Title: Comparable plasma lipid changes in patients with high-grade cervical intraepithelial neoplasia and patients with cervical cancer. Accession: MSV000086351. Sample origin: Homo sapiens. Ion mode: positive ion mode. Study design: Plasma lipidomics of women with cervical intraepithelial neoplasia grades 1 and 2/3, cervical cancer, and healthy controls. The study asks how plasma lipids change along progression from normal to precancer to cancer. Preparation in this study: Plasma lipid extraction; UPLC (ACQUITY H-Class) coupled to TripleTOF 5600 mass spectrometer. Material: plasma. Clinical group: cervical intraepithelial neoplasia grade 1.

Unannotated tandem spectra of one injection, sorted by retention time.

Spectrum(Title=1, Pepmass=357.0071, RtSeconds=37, peakList=[(88.111, 11), (271.988, 11), (297.276, 22), (357.007, 100)])

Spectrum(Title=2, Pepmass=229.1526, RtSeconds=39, peakList=[(59.063, 15), (59.079, 8), (127.085, 15), (187.142, 15), (229.151, 100)])

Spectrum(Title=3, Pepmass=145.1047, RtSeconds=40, peakList=[(59.050, 4), (60.048, 4), (69.035, 7), (86.063, 4), (87.044, 15), (127.071, 7), (145.104, 100), (145.108, 59)])

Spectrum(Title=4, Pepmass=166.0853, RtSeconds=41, peakList=[(58.068, 5), (59.049, 5), (107.050, 5), (120.079, 52), (120.082, 62), (124.087, 9), (125.026, 9), (166.084, 100)])

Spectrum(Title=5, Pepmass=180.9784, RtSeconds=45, peakList=[(98.972, 33), (98.977, 50), (139.996, 39), (140.000, 45), (140.003, 100), (180.978, 100)])

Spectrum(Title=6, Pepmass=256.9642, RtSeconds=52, peakList=[(173.126, 8), (196.911, 8), (240.143, 8), (256.960, 72), (256.965, 100)])

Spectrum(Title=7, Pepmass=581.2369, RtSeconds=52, peakList=[(199.100, 6), (283.100, 29), (283.110, 35), (283.114, 35), (295.104, 29), (295.109, 29), (581.231, 100), (581.241, 94)])

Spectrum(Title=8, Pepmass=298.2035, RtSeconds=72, peakList=[(136.115, 39), (248.241, 39), (248.248, 61), (256.127, 39), (256.951, 39), (256.958, 80), (256.967, 100), (265.256, 39), (266.240, 39), (266.249, 80), (266.263, 39), (266.268, 39)])

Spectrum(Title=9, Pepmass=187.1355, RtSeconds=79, peakList=[(55.055, 28), (60.084, 14), (88.019, 28), (88.023, 44), (104.990, 28), (127.953, 28), (145.089, 28), (145.096, 72), (145.101, 44), (145.921, 28), (169.963, 28), (187.135, 100), (187.138, 72)])

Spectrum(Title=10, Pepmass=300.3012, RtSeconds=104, peakList=[(133.084, 10), (214.993, 10), (240.991, 10), (283.159, 21), (283.164, 37), (283.171, 100), (283.178, 63), (283.185, 26), (283.228, 10), (300.298, 16)])

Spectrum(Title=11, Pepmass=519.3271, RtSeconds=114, peakList=[(104.107, 2), (104.116, 2), (415.029, 2), (432.015, 2), (447.893, 2), (453.093, 2), (459.210, 2), (461.010, 2), (461.863, 2), (475.126, 2), (483.381, 2), (501.313, 4), (519.320, 100), (519.333, 49)])

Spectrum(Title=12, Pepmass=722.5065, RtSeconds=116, peakList=[(393.910, 5), (398.330, 5), (485.035, 5), (518.814, 5), (600.850, 5), (606.299, 5), (616.816, 5), (618.256, 5), (618.783, 5), (618.818, 5), (619.824, 5), (722.497, 100), (722.505, 39), (722.516, 45)])

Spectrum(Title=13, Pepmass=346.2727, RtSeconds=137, peakList=[(59.060, 4), (328.998, 14), (329.005, 14), (329.285, 4), (329.331, 4), (346.268, 77), (346.276, 100)])

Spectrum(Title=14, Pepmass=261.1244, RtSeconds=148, peakList=[(59.060, 4), (59.068, 4), (179.099, 4), (191.128, 4), (199.136, 4), (199.164, 4), (200.949, 4), (200.977, 8), (216.896, 4), (261.127, 100)])

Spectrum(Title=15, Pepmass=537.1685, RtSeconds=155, peakList=[(59.067, 4), (281.056, 7), (282.050, 12), (457.364, 7), (504.110, 15), (520.141, 19), (520.147, 26), (535.497, 8), (537.166, 100), (537.173, 93)])

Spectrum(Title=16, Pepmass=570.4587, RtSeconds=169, peakList=[(88.120, 4), (91.092, 4), (371.249, 8), (553.418, 8), (553.458, 8), (570.452, 100), (570.459, 78), (570.466, 70)])

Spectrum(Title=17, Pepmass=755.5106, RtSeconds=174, peakList=[(496.330, 31), (497.316, 31), (497.347, 53), (518.309, 69), (518.322, 62), (519.310, 31), (755.504, 100), (755.512, 77)])

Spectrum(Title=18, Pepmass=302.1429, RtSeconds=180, peakList=[(88.115, 4), (200.977, 4), (216.164, 4), (217.039, 4), (225.222, 4), (243.095, 4), (285.215, 8), (302.145, 100)])

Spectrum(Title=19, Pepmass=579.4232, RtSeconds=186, peakList=[(89.059, 5), (519.252, 10), (570.935, 15), (571.428, 10), (579.416, 60), (579.423, 100), (579.430, 75)])

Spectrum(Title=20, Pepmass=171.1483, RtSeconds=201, peakList=[(58.074, 2), (72.044, 5), (83.093, 5), (89.069, 9), (89.072, 9), (112.098, 5), (171.150, 100)])

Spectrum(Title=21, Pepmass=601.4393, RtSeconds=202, peakList=[(482.381, 9), (592.938, 14), (601.439, 59), (601.446, 100)])

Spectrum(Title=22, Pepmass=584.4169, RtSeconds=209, peakList=[(566.390, 6), (566.410, 10), (567.439, 10), (584.416, 100), (584.423, 70)])

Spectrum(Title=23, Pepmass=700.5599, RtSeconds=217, peakList=[(429.252, 5), (700.559, 79), (700.567, 100)])

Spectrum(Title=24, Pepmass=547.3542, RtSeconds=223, peakList=[(104.109, 5), (337.270, 5), (341.121, 5), (341.309, 5), (405.307, 5), (441.814, 5), (443.226, 5), (465.234, 5), (485.185, 5), (488.271, 11), (488.283, 11), (524.362, 17), (547.346, 50), (547.353, 100)])

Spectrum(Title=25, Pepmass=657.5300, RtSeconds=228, peakList=[(134.084, 5), (657.524, 100), (657.531, 72), (657.538, 57)])

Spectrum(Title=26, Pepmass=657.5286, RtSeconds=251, peakList=[(133.086, 4), (310.185, 4), (595.418, 4), (595.777, 4), (595.963, 4), (639.265, 4), (640.516, 8), (657.523, 97), (657.530, 100)])

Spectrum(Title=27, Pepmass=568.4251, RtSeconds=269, peakList=[(476.362, 32), (533.466, 12), (551.443, 16), (551.466, 20), (568.423, 100)])

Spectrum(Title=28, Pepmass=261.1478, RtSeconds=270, peakList=[(58.890, 50), (98.972, 50), (149.022, 100), (158.998, 50), (159.080, 50), (172.947, 50), (177.117, 50), (177.943, 50), (191.113, 50), (196.808, 50), (200.942, 50), (200.966, 50)])

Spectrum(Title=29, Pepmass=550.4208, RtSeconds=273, peakList=[(134.085, 5), (221.135, 10), (369.134, 10), (541.892, 15), (541.908, 25), (550.421, 100), (550.427, 40)])

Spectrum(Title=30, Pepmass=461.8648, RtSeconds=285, peakList=[(341.013, 11), (341.019, 17), (429.083, 39), (429.091, 28), (445.104, 50), (445.110, 67), (445.119, 100), (445.125, 72), (453.354, 17), (461.862, 28), (461.871, 33)])

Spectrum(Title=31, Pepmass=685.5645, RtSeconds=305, peakList=[(207.030, 4), (685.562, 100)])

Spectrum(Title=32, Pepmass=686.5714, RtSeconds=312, peakList=[(149.026, 5), (223.083, 5), (565.865, 5), (568.412, 5), (580.794, 5), (582.999, 5), (609.434, 5), (669.528, 11), (686.565, 100), (686.573, 72), (686.580, 95)])

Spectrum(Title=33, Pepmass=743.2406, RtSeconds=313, peakList=[(743.177, 11), (743.216, 28), (743.223, 28), (743.231, 45), (743.243, 100), (743.250, 55), (743.258, 45), (743.270, 28), (743.401, 11), (743.439, 11), (743.520, 11), (743.562, 17), (743.570, 11), (743.578, 17)])

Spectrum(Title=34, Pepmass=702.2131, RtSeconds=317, peakList=[(315.095, 11), (371.104, 19), (429.083, 7), (445.116, 26), (667.193, 15), (702.205, 100), (702.213, 93)])

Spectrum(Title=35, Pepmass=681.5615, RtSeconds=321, peakList=[(681.466, 14), (681.477, 45), (681.485, 64), (681.496, 100), (681.529, 23), (681.540, 23), (681.547, 41), (681.555, 64), (681.569, 55), (681.581, 32), (681.986, 23), (682.005, 27)])

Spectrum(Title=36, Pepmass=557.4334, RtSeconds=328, peakList=[(59.063, 6), (475.243, 6), (557.441, 100)])

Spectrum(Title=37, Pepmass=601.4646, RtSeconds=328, peakList=[(133.091, 4), (592.925, 9), (601.460, 100)])

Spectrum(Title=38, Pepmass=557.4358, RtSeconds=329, peakList=[(59.064, 3), (548.894, 14), (557.434, 84), (557.444, 100)])

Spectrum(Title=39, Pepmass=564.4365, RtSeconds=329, peakList=[(178.117, 3), (184.066, 3), (564.431, 90), (564.441, 100)])

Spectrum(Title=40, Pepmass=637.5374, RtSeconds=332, peakList=[(628.968, 28), (637.533, 100)])

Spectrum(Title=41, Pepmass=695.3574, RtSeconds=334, peakList=[(59.065, 5), (695.361, 100)])

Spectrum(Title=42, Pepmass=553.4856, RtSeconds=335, peakList=[(59.062, 5), (536.420, 5), (536.443, 8), (536.463, 11), (553.482, 72), (553.492, 100)])

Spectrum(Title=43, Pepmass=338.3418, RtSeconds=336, peakList=[(59.060, 10), (59.066, 14), (59.071, 7), (60.068, 7), (303.305, 7), (321.311, 10), (338.342, 100)])

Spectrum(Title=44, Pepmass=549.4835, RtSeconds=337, peakList=[(540.892, 23), (540.912, 30), (541.391, 23), (549.486, 100)])

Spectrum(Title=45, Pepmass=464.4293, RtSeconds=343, peakList=[(74.096, 14), (431.072, 14), (447.098, 19), (447.115, 24), (447.393, 81), (447.402, 100), (447.411, 71), (464.425, 52), (464.432, 43)])

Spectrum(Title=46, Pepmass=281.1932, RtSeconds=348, peakList=[(149.019, 40), (149.024, 40), (150.026, 100), (151.021, 40), (151.028, 79), (151.034, 47), (206.082, 26), (207.086, 40), (207.096, 53)])

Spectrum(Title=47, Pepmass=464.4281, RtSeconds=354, peakList=[(74.098, 14), (447.113, 33), (447.122, 19), (447.394, 57), (447.400, 62), (447.406, 67), (447.412, 100), (447.421, 33), (464.426, 86), (464.432, 71)])

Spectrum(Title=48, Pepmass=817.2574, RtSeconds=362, peakList=[(59.060, 4), (59.069, 4), (817.250, 100), (817.266, 61)])

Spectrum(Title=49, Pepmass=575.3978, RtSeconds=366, peakList=[(59.064, 5), (432.229, 5), (469.093, 5), (469.185, 5), (469.883, 5), (473.160, 5), (482.837, 5), (488.123, 5), (513.812, 5), (575.396, 100), (575.406, 60)])

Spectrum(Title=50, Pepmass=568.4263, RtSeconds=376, peakList=[(134.105, 5), (476.379, 10), (551.451, 10), (568.422, 89), (568.428, 100)])

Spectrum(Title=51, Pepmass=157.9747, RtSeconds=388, peakList=[(54.985, 4), (54.989, 7), (54.993, 7), (98.100, 7), (98.974, 100), (98.979, 81), (116.951, 7), (157.973, 14)])

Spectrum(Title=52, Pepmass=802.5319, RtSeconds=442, peakList=[(802.488, 23), (802.496, 19), (802.508, 46), (802.520, 50), (802.528, 100), (802.536, 92), (802.556, 42), (802.584, 11), (802.648, 7), (802.757, 4), (802.849, 4), (802.897, 4)])

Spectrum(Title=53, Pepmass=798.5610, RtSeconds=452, peakList=[(184.068, 7), (740.534, 7), (798.555, 100), (798.571, 69)])

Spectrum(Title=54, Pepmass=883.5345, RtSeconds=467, peakList=[(104.107, 5), (790.654, 11), (852.532, 5), (883.530, 100), (883.539, 50)])

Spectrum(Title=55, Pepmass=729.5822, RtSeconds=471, peakList=[(59.066, 5), (729.575, 61), (729.587, 100)])

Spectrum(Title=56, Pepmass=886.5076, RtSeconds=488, peakList=[(828.593, 10), (842.491, 18), (842.512, 45), (842.528, 38), (842.540, 28), (842.549, 38), (886.518, 100)])

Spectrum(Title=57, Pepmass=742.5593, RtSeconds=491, peakList=[(568.786, 6), (570.513, 18), (570.523, 49), (570.533, 82), (570.543, 76), (570.553, 100), (570.560, 70), (570.580, 12), (742.553, 37), (742.561, 42), (742.569, 61)])

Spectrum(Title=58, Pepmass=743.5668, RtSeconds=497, peakList=[(570.531, 13), (570.548, 13), (570.596, 9), (571.531, 54), (571.541, 100), (571.548, 79), (571.558, 76), (743.565, 62), (743.576, 58)])

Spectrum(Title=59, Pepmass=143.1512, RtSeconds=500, peakList=[(82.996, 25), (84.085, 33), (101.011, 25), (101.105, 41), (143.150, 58), (143.153, 100)])

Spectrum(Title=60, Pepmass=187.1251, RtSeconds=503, peakList=[(60.084, 5), (88.025, 21), (104.990, 10), (142.069, 10), (145.094, 21), (145.101, 26), (145.922, 10), (169.967, 10), (187.127, 100)])

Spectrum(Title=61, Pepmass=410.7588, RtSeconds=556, peakList=[(343.185, 36), (343.190, 78), (343.198, 64), (343.211, 22), (410.754, 86), (410.760, 100)])

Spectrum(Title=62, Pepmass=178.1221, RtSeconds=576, peakList=[(58.064, 3), (58.073, 3), (60.054, 3), (70.064, 3), (88.019, 3), (88.022, 5), (91.053, 5), (91.058, 5), (102.099, 3), (105.068, 3), (115.882, 3), (119.052, 5), (150.027, 5), (178.123, 100)])

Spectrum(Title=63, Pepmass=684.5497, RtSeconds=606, peakList=[(137.079, 7), (339.255, 14), (667.449, 14), (667.515, 14), (684.542, 100), (684.553, 100)])

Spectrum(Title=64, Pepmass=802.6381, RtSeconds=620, peakList=[(744.538, 26), (744.546, 44), (744.561, 66), (744.569, 65), (744.581, 100), (744.588, 66), (744.604, 43), (802.633, 79), (802.641, 79)])

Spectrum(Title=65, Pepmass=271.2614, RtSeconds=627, peakList=[(57.074, 4), (59.069, 4), (123.117, 7), (129.070, 4), (131.108, 4), (135.113, 4), (139.112, 4), (159.137, 4), (187.161, 4), (271.261, 100)])

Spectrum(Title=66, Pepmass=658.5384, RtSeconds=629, peakList=[(337.262, 11), (337.267, 18), (641.491, 11), (658.533, 88), (658.544, 100)])

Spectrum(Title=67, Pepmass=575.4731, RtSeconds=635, peakList=[(59.063, 15), (59.073, 5), (59.084, 5), (60.064, 5), (60.071, 5), (280.195, 5), (455.122, 5), (493.426, 5), (507.357, 5), (522.202, 5), (553.285, 5), (558.475, 5), (575.467, 100), (575.477, 84)])

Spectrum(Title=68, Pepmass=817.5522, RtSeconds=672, peakList=[(758.625, 11), (759.594, 27), (759.606, 27), (759.649, 17), (817.547, 100), (817.555, 83)])

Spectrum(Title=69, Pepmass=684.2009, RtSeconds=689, peakList=[(339.299, 17), (684.202, 100)])

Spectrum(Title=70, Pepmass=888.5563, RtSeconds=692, peakList=[(776.574, 10), (776.641, 10), (787.578, 10), (787.614, 16), (808.593, 16), (866.587, 10), (888.544, 84), (888.556, 100), (888.565, 52)])

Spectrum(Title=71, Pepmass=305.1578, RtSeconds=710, peakList=[(59.070, 3), (111.121, 6), (113.057, 9), (114.069, 6), (200.168, 6), (200.172, 9), (222.959, 6), (305.156, 100), (305.161, 64)])

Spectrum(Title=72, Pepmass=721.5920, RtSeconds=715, peakList=[(184.066, 3), (185.076, 7), (721.586, 81), (721.593, 100), (721.601, 58)])

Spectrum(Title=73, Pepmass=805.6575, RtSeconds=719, peakList=[(746.616, 9), (747.570, 18), (747.581, 50), (747.597, 78), (747.616, 41), (747.624, 41), (805.652, 72), (805.664, 100)])

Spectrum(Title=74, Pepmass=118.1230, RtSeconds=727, peakList=[(58.065, 8), (58.072, 8), (72.083, 5), (72.088, 8), (86.092, 8), (86.096, 15), (86.100, 20), (86.102, 13), (101.115, 5), (118.121, 100), (118.124, 45)])

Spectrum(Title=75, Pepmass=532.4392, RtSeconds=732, peakList=[(59.073, 7), (329.210, 22), (329.215, 25), (329.222, 15), (391.200, 7), (513.792, 7), (515.385, 19), (515.398, 100), (515.408, 93), (515.417, 78), (515.430, 37), (532.437, 73)])

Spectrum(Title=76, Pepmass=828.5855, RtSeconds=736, peakList=[(770.587, 89), (770.595, 72), (770.607, 45), (796.611, 27), (828.580, 62), (828.596, 100)])

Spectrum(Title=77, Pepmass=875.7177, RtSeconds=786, peakList=[(788.592, 44), (788.607, 57), (788.615, 64), (788.623, 70), (817.644, 38), (875.709, 100), (875.718, 92), (875.726, 58)])

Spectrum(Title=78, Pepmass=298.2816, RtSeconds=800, peakList=[(102.124, 9), (182.194, 9), (213.184, 9), (248.241, 24), (256.958, 9), (266.249, 24), (266.254, 24), (266.263, 33), (266.277, 14), (298.282, 100)])

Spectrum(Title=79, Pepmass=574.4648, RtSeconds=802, peakList=[(59.061, 17), (59.067, 17), (300.269, 5), (406.875, 5), (487.085, 5), (574.458, 61), (574.465, 100)])

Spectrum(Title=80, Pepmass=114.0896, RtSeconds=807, peakList=[(55.024, 5), (58.071, 5), (67.059, 5), (69.067, 5), (70.039, 5), (70.046, 5), (70.069, 5), (72.083, 5), (79.054, 5), (79.063, 5), (86.098, 5), (96.076, 5), (114.091, 100)])

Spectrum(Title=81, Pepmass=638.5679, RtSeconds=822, peakList=[(339.281, 40), (339.299, 50), (603.529, 50), (638.560, 90), (638.567, 100)])

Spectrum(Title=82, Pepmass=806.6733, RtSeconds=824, peakList=[(748.603, 18), (806.664, 100), (806.672, 85), (806.684, 94)])

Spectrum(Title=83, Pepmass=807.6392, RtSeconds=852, peakList=[(807.521, 13), (807.561, 13), (807.586, 22), (807.594, 30), (807.606, 39), (807.614, 26), (807.626, 100), (807.638, 65), (807.650, 66), (807.666, 22), (807.674, 17), (807.686, 17), (807.714, 8), (808.132, 8)])

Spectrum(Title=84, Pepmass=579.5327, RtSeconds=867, peakList=[(301.134, 59), (301.141, 68), (301.146, 41), (579.528, 100), (579.538, 41)])

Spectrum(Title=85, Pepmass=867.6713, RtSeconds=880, peakList=[(308.286, 5), (837.696, 10), (867.668, 58), (867.680, 100)])

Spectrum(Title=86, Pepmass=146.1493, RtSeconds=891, peakList=[(58.066, 5), (58.077, 5), (60.081, 5), (86.093, 5), (86.097, 9), (100.114, 5), (104.106, 9), (104.992, 5), (118.083, 5), (125.949, 5), (128.062, 5), (146.146, 24), (146.150, 48), (146.153, 100)])

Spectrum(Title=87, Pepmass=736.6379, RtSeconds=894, peakList=[(282.278, 7), (701.570, 11), (719.576, 7), (736.633, 100), (736.648, 52)])

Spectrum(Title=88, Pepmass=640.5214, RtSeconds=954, peakList=[(623.505, 11), (640.519, 100), (640.526, 66)])

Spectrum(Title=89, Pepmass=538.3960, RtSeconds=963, peakList=[(281.049, 12), (505.093, 25), (521.120, 12), (521.130, 17), (538.394, 100)])

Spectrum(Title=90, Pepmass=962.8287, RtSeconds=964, peakList=[(962.734, 22), (962.782, 39), (962.791, 100), (962.800, 96), (962.808, 94), (962.821, 87), (962.835, 88), (962.861, 35), (962.870, 48), (962.883, 60), (962.905, 60), (962.918, 25), (962.927, 32), (962.940, 34)])

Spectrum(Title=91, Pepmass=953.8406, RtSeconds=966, peakList=[(953.639, 23), (953.657, 45), (953.679, 23), (953.687, 23), (953.696, 27), (953.709, 23), (953.788, 14), (953.805, 27), (953.827, 45), (953.840, 100), (953.853, 45), (953.862, 41), (953.871, 41), (954.076, 9)])
